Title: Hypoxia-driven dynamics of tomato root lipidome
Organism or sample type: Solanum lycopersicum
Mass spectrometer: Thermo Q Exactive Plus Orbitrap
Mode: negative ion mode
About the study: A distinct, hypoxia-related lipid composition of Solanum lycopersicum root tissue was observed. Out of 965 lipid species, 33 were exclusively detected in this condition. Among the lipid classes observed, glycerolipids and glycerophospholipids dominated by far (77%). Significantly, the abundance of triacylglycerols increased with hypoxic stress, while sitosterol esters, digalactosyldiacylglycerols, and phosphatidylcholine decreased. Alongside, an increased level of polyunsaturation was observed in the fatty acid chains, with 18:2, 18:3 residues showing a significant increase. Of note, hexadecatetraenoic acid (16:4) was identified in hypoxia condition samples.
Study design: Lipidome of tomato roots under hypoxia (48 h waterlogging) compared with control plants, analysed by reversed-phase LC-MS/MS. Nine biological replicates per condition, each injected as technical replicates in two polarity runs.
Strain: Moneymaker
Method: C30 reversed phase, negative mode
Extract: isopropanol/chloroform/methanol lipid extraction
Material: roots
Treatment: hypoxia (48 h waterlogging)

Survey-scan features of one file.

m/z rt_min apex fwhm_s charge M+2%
134.893 21.39 4.7e5 32 - -
258.901 21.39 4.6e5 27 - -
200.858 21.39 2.3e5 29 - -
158.981 21.39 1.0e5 68 - -
127.039 21.39 9.1e4 26 - -
115.960 21.39 8.4e4 29 - -
159.040 21.39 8.3e4 29 - -
974.722 21.39 7.9e4 10 1 -
938.655 21.44 1.2e5 10 1 -
984.646 21.44 1.2e5 11 1 32
158.969 21.44 9.4e4 44 - -
821.630 21.44 7.1e4 8 1 -
146.922 21.50 2.5e5 42 - -
752.602 21.50 1.3e5 9 1 -
112.998 21.50 8.1e4 21 - -
684.615 21.52 3.3e5 9 1 -
947.532 21.58 9.0e4 10 1 40
158.892 21.64 8.9e4 16 - -
115.961 21.64 6.9e4 25 - -
902.694 21.67 9.4e4 15 - -
159.040 21.67 6.5e4 15 - -
206.850 21.67 5.2e4 63 - -
134.893 21.69 4.4e5 26 - -
810.592 21.69 3.0e5 9 1 17
343.852 21.69 7.0e4 32 - -
201.858 21.69 6.6e4 14 - -
334.824 21.69 5.0e4 23 - -
200.858 21.72 2.4e5 26 - -
259.901 21.72 1.1e5 24 - -
334.855 21.72 9.7e4 28 - -
900.670 21.72 8.8e4 11 1 -
115.915 21.72 8.5e4 33 - -
119.923 21.72 7.2e4 23 - -
135.894 21.72 6.9e4 11 - -
113.024 21.75 1.9e5 11 - -
336.856 21.75 1.2e5 28 - -
188.887 21.75 1.2e5 33 - -
303.899 21.75 9.2e4 18 - -
157.900 21.75 8.9e4 58 - -
330.857 21.75 7.6e4 26 - -
256.906 21.75 5.5e4 27 - -
210.848 21.75 5.1e4 34 - -
219.878 21.77 3.3e5 33 - -
138.018 21.77 2.8e5 83 - -
112.946 21.77 2.1e5 10 - -
184.889 21.77 1.4e5 28 - -
332.827 21.77 1.1e5 28 - -
333.856 21.77 1.0e5 27 - -
189.888 21.77 9.3e4 28 - -
158.968 21.77 9.1e4 23 - -
903.697 21.77 7.3e4 14 - -
198.941 21.77 6.3e4 18 - -
162.892 21.80 2.4e5 235 - -
221.878 21.80 1.9e5 31 - -
158.981 21.80 8.7e4 27 - -
335.856 21.80 7.6e4 19 - -
233.930 21.80 6.7e4 63 - -
322.798 21.80 6.6e4 16 - -
196.854 21.80 5.5e4 27 - -
205.883 21.80 5.1e4 27 - -
884.639 21.83 1.6e5 10 1 21
212.849 21.83 8.7e4 33 - -
284.867 21.83 5.2e4 36 - -
196.878 21.83 5.2e4 26 - -
912.670 21.85 2.2e5 10 1 -
160.934 21.85 6.9e4 28 - -
146.922 21.88 2.6e5 16 - -
112.980 21.88 2.2e5 70 - -
112.981 21.88 2.0e5 13 - -
115.879 21.88 8.3e4 30 - -
100.945 21.88 5.6e4 28 - -
112.998 21.91 7.4e4 18 - -
112.945 21.93 1.8e5 18 - -
127.039 21.93 1.1e5 65 - -
115.916 21.93 6.4e4 15 - -
716.597 21.93 5.7e4 11 - -
193.931 21.93 5.5e4 31 - -
794.613 21.96 4.0e5 10 1 14
840.603 21.96 3.3e5 11 1 17
239.059 21.96 1.7e5 11 - -
680.618 21.96 7.8e4 10 1 -
223.028 21.96 6.5e4 11 - -
165.040 21.99 1.2e5 11 - -
313.079 22.02 8.8e4 11 - -
900.670 22.07 4.8e5 11 1 20
112.946 22.07 1.8e5 6 - -
854.628 22.10 2.2e5 10 - -
146.922 22.12 3.0e5 22 - -
884.685 22.15 2.2e5 9 1 -
843.636 22.15 1.0e5 9 1 -
112.998 22.15 7.9e4 24 - -
855.634 22.23 1.8e5 17 1 21
115.915 22.25 6.6e4 11 - -
698.631 22.28 1.2e5 9 1 -
817.620 22.28 5.4e4 9 - -
751.609 22.28 5.3e4 8 - -
812.617 22.31 4.1e5 11 1 12
138.018 22.31 2.8e5 27 - -
415.224 22.31 2.4e5 331 - -
103.039 22.31 1.9e5 541 - -
